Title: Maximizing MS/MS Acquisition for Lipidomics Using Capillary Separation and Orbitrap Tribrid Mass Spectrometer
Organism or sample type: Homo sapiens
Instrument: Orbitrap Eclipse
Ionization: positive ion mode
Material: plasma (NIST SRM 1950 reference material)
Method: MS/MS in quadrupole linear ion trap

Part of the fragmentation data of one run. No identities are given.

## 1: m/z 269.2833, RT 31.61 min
#MZ	Rel. Int.
99.0181	100
95.1180	4
83.0270	6
81.0781	4
56.9320	11
54.9240	27

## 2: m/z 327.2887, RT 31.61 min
#MZ	Rel. Int.
309.0670	11
267.0791	6
251.0760	16
233.0470	29
229.2630	5
175.0270	12
171.0411	9
153.0791	17
136.9750	5
123.0520	7
99.0331	100
97.1110	7
95.0950	12
85.0080	10
71.0101	10
67.0330	7
59.0470	7
56.9970	23

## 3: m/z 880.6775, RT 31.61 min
#MZ	Rel. Int.
305.9171	8
186.1170	14
185.0350	21
184.1080	100
86.0880	5

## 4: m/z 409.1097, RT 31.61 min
#MZ	Rel. Int.
391.0580	16
354.6670	8
353.0581	6
348.9710	7
297.3470	8
270.9790	77
237.0911	7
228.9541	100
173.1771	7
149.1110	10
135.1301	7
111.0451	10
109.1320	6
95.0060	16
83.1071	9
71.0760	14
69.0161	7
55.0080	7

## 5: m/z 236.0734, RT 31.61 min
#MZ	Rel. Int.
220.0660	30
219.2070	58
177.0120	36
163.0820	33
149.1190	36
137.0631	29
123.1421	47
121.0160	51
109.1080	29
105.0120	30
97.1151	30
94.9861	50
83.0850	50
80.9840	31
69.0650	58
58.9540	72
56.9790	100
54.9841	40

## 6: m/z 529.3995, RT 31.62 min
#MZ	Rel. Int.
511.3481	17
184.1071	100
104.0971	73
102.0971	7
86.0710	5

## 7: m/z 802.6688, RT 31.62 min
#MZ	Rel. Int.
745.5390	26
621.5421	68
621.1401	4
599.5970	7
313.2340	4
186.0730	8
185.0051	27
184.0851	100
146.9630	14

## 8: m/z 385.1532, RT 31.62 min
#MZ	Rel. Int.
358.7430	26
300.9740	33
299.0041	15
298.2070	24
297.0930	19
241.0690	34
239.0421	22
228.9521	14
227.0611	100
226.0700	26
225.0840	66
223.0621	43
221.0800	32
166.9541	19
148.9950	39
99.0131	13
91.0500	27
73.0111	27

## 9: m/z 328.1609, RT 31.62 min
#MZ	Rel. Int.
282.3480	5
252.0100	9
239.0531	100
234.0210	9
228.7921	7
226.8830	5
224.9870	33
221.0960	89
153.9210	5
152.8801	7
123.0370	7
99.0140	26
96.9590	5
95.0010	6
91.0170	9
90.0150	5
68.9620	8
56.9991	11

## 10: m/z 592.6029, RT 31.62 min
#MZ	Rel. Int.
592.6071	100
575.4581	4
574.5700	41
511.0891	3
483.8721	3
454.7560	3
426.7570	3
384.8101	6
326.3800	25
314.2621	4
284.2590	21
266.2841	65
183.9671	6
111.0511	3
104.1401	40
97.0611	4
95.1061	4
80.9520	3

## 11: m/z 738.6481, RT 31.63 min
#MZ	Rel. Int.
681.5550	5
599.5290	14
565.6840	7
557.5181	6
551.5740	9
467.4600	14
453.3011	11
313.3560	9
186.1420	14
185.0121	27
184.0081	100
95.0320	5
85.9860	8

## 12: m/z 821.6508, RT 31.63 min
#MZ	Rel. Int.
821.6480	27
762.6141	36
638.6610	65
185.0390	14
184.0770	100
147.0571	5
86.0500	10

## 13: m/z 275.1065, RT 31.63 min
#MZ	Rel. Int.
257.1740	45
219.1130	11
201.0920	20
197.0880	51
173.1071	12
165.0340	11
163.0741	13
161.0240	11
149.1461	19
134.9961	11
123.0121	34
121.0520	12
111.1030	19
109.0790	17
107.0860	11
105.0851	100
95.0511	14
81.0881	13

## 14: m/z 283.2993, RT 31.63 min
#MZ	Rel. Int.
142.0710	100
88.0960	36
54.9600	12

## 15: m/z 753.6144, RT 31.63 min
#MZ	Rel. Int.
570.6340	7
186.0540	12
185.0690	28
184.0710	100

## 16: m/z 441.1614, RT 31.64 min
#MZ	Rel. Int.
385.2570	8
381.2260	26
370.6930	5
356.9961	5
352.0660	38
341.2151	6
329.2560	6
315.2220	8
181.0680	5
158.9910	14
152.9700	6
135.0610	5
111.0331	6
109.1111	5
99.0350	100
97.0870	5
80.9930	4
56.9080	5

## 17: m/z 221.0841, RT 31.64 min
#MZ	Rel. Int.
209.0040	9
177.0830	8
149.0410	100
121.0800	4
93.0630	8
91.0691	14
75.0660	7
72.9890	20
56.9720	6
44.9310	4

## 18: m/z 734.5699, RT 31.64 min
#MZ	Rel. Int.
612.5640	6
607.3591	13
551.4141	19
495.3080	12
359.2301	11
264.2461	5
186.0860	12
184.9540	35
184.0600	100
86.1220	5

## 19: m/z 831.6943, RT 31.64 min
#MZ	Rel. Int.
831.6921	17
772.5510	12
648.5820	33
186.0770	4
185.0460	13
184.0470	100
146.9391	5
86.0980	9

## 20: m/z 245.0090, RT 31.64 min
#MZ	Rel. Int.
227.0721	79
216.9780	56
189.1271	41
163.0220	98
160.9821	94
145.0450	57
133.1211	53
119.0361	66
114.8941	32
109.1491	38
105.0500	43
98.9911	80
95.0720	51
84.0370	67
82.9630	79
81.0640	42
56.9820	47
54.9030	100

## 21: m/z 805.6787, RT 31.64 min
#MZ	Rel. Int.
746.5590	38
623.0161	4
622.4600	100
621.5630	13
600.5930	13
314.2561	4
185.9940	19
185.0390	25
184.0390	77
147.0161	19
86.0001	11

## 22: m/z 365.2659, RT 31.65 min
#MZ	Rel. Int.
347.2520	47
329.3590	35
309.1121	37
305.1420	34
263.1070	35
197.1140	40
151.0370	80
149.8630	28
148.9701	51
143.1470	27
133.0160	33
122.9720	44
109.0421	41
95.0970	66
88.0821	50
83.0200	100
68.9600	39
56.9381	78

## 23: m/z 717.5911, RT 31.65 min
#MZ	Rel. Int.
593.5240	12
580.8280	5
576.4860	7
571.6191	6
565.9000	5
544.8790	5
512.9720	16
496.4871	5
485.7810	8
484.8951	6
470.8380	8
427.7440	5
386.8311	8
386.4750	6
184.7851	6
184.0560	100
146.8280	8
86.1160	5

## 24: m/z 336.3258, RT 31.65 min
#MZ	Rel. Int.
319.1281	54
301.2850	50
180.1170	33
151.0800	30
149.9271	35
148.9071	81
135.9480	58
122.9200	35
121.0250	44
111.0621	43
109.0060	45
100.1210	33
97.0050	68
95.1201	80
85.0980	71
81.0501	66
69.0170	66
56.9751	100

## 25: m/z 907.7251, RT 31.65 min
#MZ	Rel. Int.
186.0500	13
185.1370	29
184.0990	100
86.0640	9

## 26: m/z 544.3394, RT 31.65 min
#MZ	Rel. Int.
527.3441	6
526.5110	10
485.1631	37
442.3870	5
441.9940	5
383.2970	13
355.2451	18
183.9861	100
104.1280	55
102.0510	7
86.0720	14
80.9710	6

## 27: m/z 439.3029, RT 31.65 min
#MZ	Rel. Int.
383.0570	100
379.2970	8
327.1161	91
57.0031	9

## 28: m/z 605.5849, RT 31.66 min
#MZ	Rel. Int.
587.6040	4
570.5920	78
347.0201	4
346.3751	96
299.3061	100
265.2310	13
264.2830	9
225.2220	5
135.1150	4
121.0941	6
111.0900	5
109.1410	7
97.0701	8
95.0970	12
83.0790	7
81.0370	7
69.0240	4

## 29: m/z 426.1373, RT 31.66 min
#MZ	Rel. Int.
409.2960	7
383.8560	15
372.0431	6
369.6680	5
355.8180	97
355.2761	17
354.1620	9
348.9701	24
332.1190	6
289.0091	8
270.9771	70
262.1120	6
231.1640	10
229.0150	100
101.9690	5
95.0750	5
85.0820	11
56.9810	8

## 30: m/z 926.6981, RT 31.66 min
#MZ	Rel. Int.
868.3561	5
867.6771	100
743.7230	68
721.6910	22
146.9191	25
97.0860	7
86.0021	18
83.1180	6

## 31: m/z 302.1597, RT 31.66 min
#MZ	Rel. Int.
284.1261	4
213.0440	16
140.9700	7
123.0981	5
109.0750	4
102.1120	7
99.1090	100
95.0351	5
85.0320	4
57.0520	6
54.9461	5

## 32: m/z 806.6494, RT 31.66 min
#MZ	Rel. Int.
747.4910	5
623.5580	13
184.1620	100
86.0711	7

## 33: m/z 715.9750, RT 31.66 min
#MZ	Rel. Int.
606.1030	64
591.8411	24
578.9481	64
564.8220	24
563.9620	14
542.9500	38
514.9011	52
510.9450	100
484.2381	13
483.8221	25
472.6960	14
468.9051	90
441.8620	41
426.8521	82
425.7440	18
399.8411	36
384.6950	95
356.9131	23

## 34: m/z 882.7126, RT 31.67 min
#MZ	Rel. Int.
187.0670	7
186.0850	35
185.0551	41
184.0730	100
86.0961	7

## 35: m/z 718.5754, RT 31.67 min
#MZ	Rel. Int.
578.5621	6
427.1591	5
359.2810	7
185.0600	13
184.0661	100

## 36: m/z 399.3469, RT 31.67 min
#MZ	Rel. Int.
372.7650	100
358.9081	42
356.8970	69
295.2160	37
277.1230	88
267.1160	69
249.2000	48
248.8831	37
238.9680	37
200.0640	42
129.0190	49
110.9711	89
102.0650	42
100.9610	47
85.0331	54
83.0110	49
70.9611	64
56.9700	97

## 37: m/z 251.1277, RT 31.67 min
#MZ	Rel. Int.
233.1000	12
195.0520	5
153.0200	7
148.9430	27
120.1040	8
98.9811	24
95.0021	7
58.9851	100
56.9320	14

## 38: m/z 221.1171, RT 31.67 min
#MZ	Rel. Int.
204.0661	4
193.9700	5
179.9420	12
176.1740	4
166.0710	9
162.0420	17
137.9120	7
137.0281	4
96.0470	5
95.0970	8
92.0681	57
91.0680	100
86.9580	10
79.0191	5
74.0210	51
72.9950	84
70.0780	4

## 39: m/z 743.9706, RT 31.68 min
#MZ	Rel. Int.
620.9271	95
620.4930	12
578.7980	31
538.9351	88
525.9681	33
512.0140	81
496.8281	77
496.1910	11
469.9500	31
469.3170	13
468.7840	12
455.0830	34
454.7150	28
427.7680	36
412.9390	28
399.6620	12
354.9691	12
184.0600	100

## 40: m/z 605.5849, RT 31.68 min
#MZ	Rel. Int.
588.6730	6
571.6301	100
564.9460	5
540.0020	12
485.2700	6
347.3221	58
346.2981	39
300.3220	38
299.2880	52
266.2750	5
265.3201	8
137.0560	6
121.0431	5
110.0380	7
109.0141	6
94.9460	7
85.1190	10
81.0210	7

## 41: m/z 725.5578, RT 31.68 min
#MZ	Rel. Int.
666.5681	78
666.1431	4
613.3840	4
542.5690	100
362.2591	7
361.2000	7
265.2070	5
264.2331	5
184.1480	5
146.8370	10
86.0590	11

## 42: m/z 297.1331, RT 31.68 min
#MZ	Rel. Int.
282.9770	19
280.9250	18
229.0100	14
227.0081	100
226.1160	23
225.1300	40
139.0301	10
133.0810	9
97.0800	16
95.0190	11
93.0840	9
91.0110	28
81.0190	22
72.9970	26
71.0380	15
69.0270	11
56.9641	27
54.9400	45

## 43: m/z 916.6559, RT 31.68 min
#MZ	Rel. Int.
880.7340	5
858.3480	4
857.5911	100
733.5211	6
184.1750	18
162.8300	28
86.0640	25

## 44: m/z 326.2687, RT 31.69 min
#MZ	Rel. Int.
308.1780	11
242.0260	62
183.0970	37
164.9760	13
120.8700	14
117.0481	11
100.0470	11
95.0720	9
89.0810	20
88.0351	55
86.9960	11
85.0130	19
80.9880	9
71.0021	38
68.9810	9
61.9730	13
58.8881	100
57.0020	44

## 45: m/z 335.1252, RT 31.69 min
#MZ	Rel. Int.
317.3820	16
289.3350	15
275.0230	14
240.9740	10
202.9320	10
201.9581	13
184.0320	9
148.9751	100
137.0341	10
123.0201	13
109.1091	18
107.0181	12
97.0201	15
95.0730	19
89.0260	16
81.0011	14
70.9731	17
57.0000	24

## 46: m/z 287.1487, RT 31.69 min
#MZ	Rel. Int.
269.2400	7
268.8910	10
227.1770	13
215.0870	7
213.1580	7
161.0430	10
149.1250	8
124.9250	10
121.1161	8
117.0161	8
111.1390	25
98.9990	100
81.0530	7
73.0130	15
69.0010	28
62.8970	7
57.0130	8
54.8951	18

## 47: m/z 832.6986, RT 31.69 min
#MZ	Rel. Int.
832.6981	35
773.5410	25
649.5361	67
627.6370	8
385.3230	11
185.0141	5
184.0810	100
146.9550	13
86.0920	13

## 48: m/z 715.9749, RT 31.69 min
#MZ	Rel. Int.
607.0010	40
579.8890	70
565.7740	23
543.8751	24
523.0180	14
515.7531	31
512.0380	100
496.8710	16
484.7760	55
469.8401	69
468.8311	19
442.7491	26
441.7570	15
427.7720	73
426.7711	43
385.7500	76
384.7610	22
356.9030	17

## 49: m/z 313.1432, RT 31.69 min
#MZ	Rel. Int.
226.0851	51
225.0780	23
203.0990	62
185.0980	22
150.9750	12
149.9850	16
149.0811	34
139.1481	100
121.1440	45
97.0580	25
95.1160	12
93.0910	13
91.9950	21
91.0270	42
81.0621	43
71.0000	29
56.9561	33
55.8980	13

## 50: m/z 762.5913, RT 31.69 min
#MZ	Rel. Int.
186.0681	11
185.0260	26
184.0331	100

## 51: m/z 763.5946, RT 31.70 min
#MZ	Rel. Int.
186.0531	18
185.0531	38
184.0621	100
86.1040	4

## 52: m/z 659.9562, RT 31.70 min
#MZ	Rel. Int.
617.9720	75
576.0901	10
535.9870	100
522.9360	20
522.6140	17
511.7640	13
508.8560	73
508.2341	11
507.7970	11
493.8170	67
467.8711	10
467.0590	13
451.8781	24
451.4740	10
423.9940	17
408.8600	13
397.9781	12
396.9720	20

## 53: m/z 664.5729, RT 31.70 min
#MZ	Rel. Int.
664.5730	17
647.5640	20
608.4660	58
552.3610	100
551.3790	26
540.7940	5
498.8320	4
496.3460	98
495.3210	44
440.2330	14
439.5021	4
439.1050	5
395.2560	7

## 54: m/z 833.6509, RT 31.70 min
#MZ	Rel. Int.
774.6000	14
650.6770	29
185.0520	5
184.0101	100
146.8890	5
86.0451	8

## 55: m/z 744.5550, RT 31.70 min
#MZ	Rel. Int.
621.4410	5
604.5710	11
185.0560	15
184.1230	100

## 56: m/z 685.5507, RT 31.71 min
#MZ	Rel. Int.
570.6201	100
459.9480	4
430.3330	4
359.8840	7
358.8860	10
356.0361	7
340.2610	6
272.3021	5
238.9730	5
184.0970	15
90.9410	4

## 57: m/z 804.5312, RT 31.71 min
#MZ	Rel. Int.
621.5551	7
186.0800	26
185.0520	39
184.0681	100
86.1080	5

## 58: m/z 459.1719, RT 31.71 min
#MZ	Rel. Int.
383.2921	76
370.1270	14
299.9351	43
299.0710	35
295.9970	13
280.9720	16
240.0020	46
239.2990	19
238.9890	42
225.9740	32
225.0681	44
222.1160	34
221.0080	33
166.9541	42
159.0840	100
150.0121	22
148.9680	58
119.1310	12

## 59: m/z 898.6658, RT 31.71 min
#MZ	Rel. Int.
896.5430	9
841.0150	8
839.9951	37
839.6480	100
838.5970	9
715.5881	86
700.7740	13
693.7570	17
581.7260	9
546.8550	7
465.5020	7
184.0461	33
146.8731	19
104.0560	9
97.0660	15
95.0320	12
86.0951	42
80.9380	8

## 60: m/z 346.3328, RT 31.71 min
#MZ	Rel. Int.
254.2181	17
135.0451	17
121.1290	25
113.0391	22
110.9920	34
107.9370	17
107.0080	31
102.0871	27
98.9760	100
97.0191	25
95.0100	55
87.0900	51
83.0970	32
80.9661	41
70.9850	17
69.0370	60
66.9831	23
56.9190	32

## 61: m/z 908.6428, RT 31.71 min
#MZ	Rel. Int.
827.3080	9
824.4551	5
823.7090	63
764.7040	95
641.6381	5
640.6921	99
638.4070	4
627.7290	5
624.4490	5
547.1830	5
530.3830	5
490.2700	5
472.2130	4
185.9781	24
185.0570	29
183.9930	100
104.1131	5
86.0830	10

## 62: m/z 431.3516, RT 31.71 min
#MZ	Rel. Int.
431.3531	75
361.2380	29
360.7700	35
360.0011	13
345.1111	12
343.0130	12
221.0850	13
207.1050	14
166.9330	100
165.9810	13
164.8340	11
150.9850	13
123.1500	12
90.9851	14
83.0691	11
72.9810	17
71.0561	15
57.0081	13

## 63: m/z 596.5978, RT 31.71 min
#MZ	Rel. Int.
578.6321	100
340.3830	14
274.3040	5
256.1801	17
238.1880	10

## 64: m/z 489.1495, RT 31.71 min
#MZ	Rel. Int.
456.2251	12
433.2821	19
429.1841	12
418.9791	68
411.0500	65
401.1891	24
400.7990	26
387.3320	12
377.3140	23
303.0910	14
254.9770	12
197.0291	11
176.9931	19
123.0151	54
120.0591	17
119.0180	38
105.0750	100
90.8961	16

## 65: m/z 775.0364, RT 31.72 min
#MZ	Rel. Int.
715.0001	21
633.7571	5
605.0081	17
591.0391	7
577.9590	22
541.8950	20
525.9111	9
513.7471	18
509.8840	40
482.8440	8
467.8881	20
440.8011	8
425.7711	19
398.7850	6
383.8401	23
315.2531	100
314.2560	55
184.0480	50

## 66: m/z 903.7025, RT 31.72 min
#MZ	Rel. Int.
844.6351	58
843.5670	9
720.6281	24
719.6061	6
718.6531	6
698.6820	6
633.4920	14
619.3441	63
185.0690	13
184.0921	100
146.8970	7
125.0530	5

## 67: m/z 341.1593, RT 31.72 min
#MZ	Rel. Int.
325.0100	30
269.0550	6
98.9810	100
95.0670	7
90.9860	84
81.0460	8
73.0210	68
70.9860	9
57.0320	13
54.9540	15

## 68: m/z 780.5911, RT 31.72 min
#MZ	Rel. Int.
721.5291	26
597.5240	56
575.5551	17
184.0611	100
146.9651	22
86.1060	14

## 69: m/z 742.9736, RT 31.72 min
#MZ	Rel. Int.
700.9670	5
619.8450	16
577.7950	5
538.1791	13
537.7980	11
511.1410	7
510.7440	10
495.8461	16
455.2600	4
453.6920	9
411.8800	9
184.0840	100
109.1430	5

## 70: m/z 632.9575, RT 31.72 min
#MZ	Rel. Int.
550.9470	100
523.9370	74
509.0050	98
496.0240	21
481.9090	32
480.8690	19
467.1910	23
466.8231	68
439.7650	38
439.1091	22
425.0280	53
398.8910	19
398.3980	19
397.6590	19
382.7250	78
355.0010	22
264.3251	17
262.2381	15

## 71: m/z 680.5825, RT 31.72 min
#MZ	Rel. Int.
663.4641	30
662.5291	8
607.4061	100
575.5181	59
551.7620	6
551.3130	89
495.2910	66
439.1100	6
409.2850	5
407.4120	81
383.3230	60
381.1690	15
263.2201	9
163.0970	5
123.1121	5
95.0530	9
80.9611	4
71.0330	11

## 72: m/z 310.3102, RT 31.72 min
#MZ	Rel. Int.
293.2090	16
250.2460	9
249.8811	8
163.0321	12
149.1430	14
135.0800	19
125.0790	11
111.1191	11
107.0150	12
101.0370	100
97.0710	36
85.0740	9
83.0860	22
68.9610	26
59.9630	15
59.0201	58
56.9820	32
54.9941	10

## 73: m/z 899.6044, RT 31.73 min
#MZ	Rel. Int.
881.6420	54
863.6430	17
840.6310	14
716.5320	7
634.5720	24
604.7330	7
598.6000	6
571.3340	8
463.3531	6
284.0410	67
281.9891	8
263.2270	6
262.2910	8
184.0011	100
105.1150	9
104.0190	40
94.9970	9
85.9880	29

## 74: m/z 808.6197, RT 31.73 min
#MZ	Rel. Int.
750.6470	12
626.6440	19
185.0641	12
184.0650	100
86.0331	6
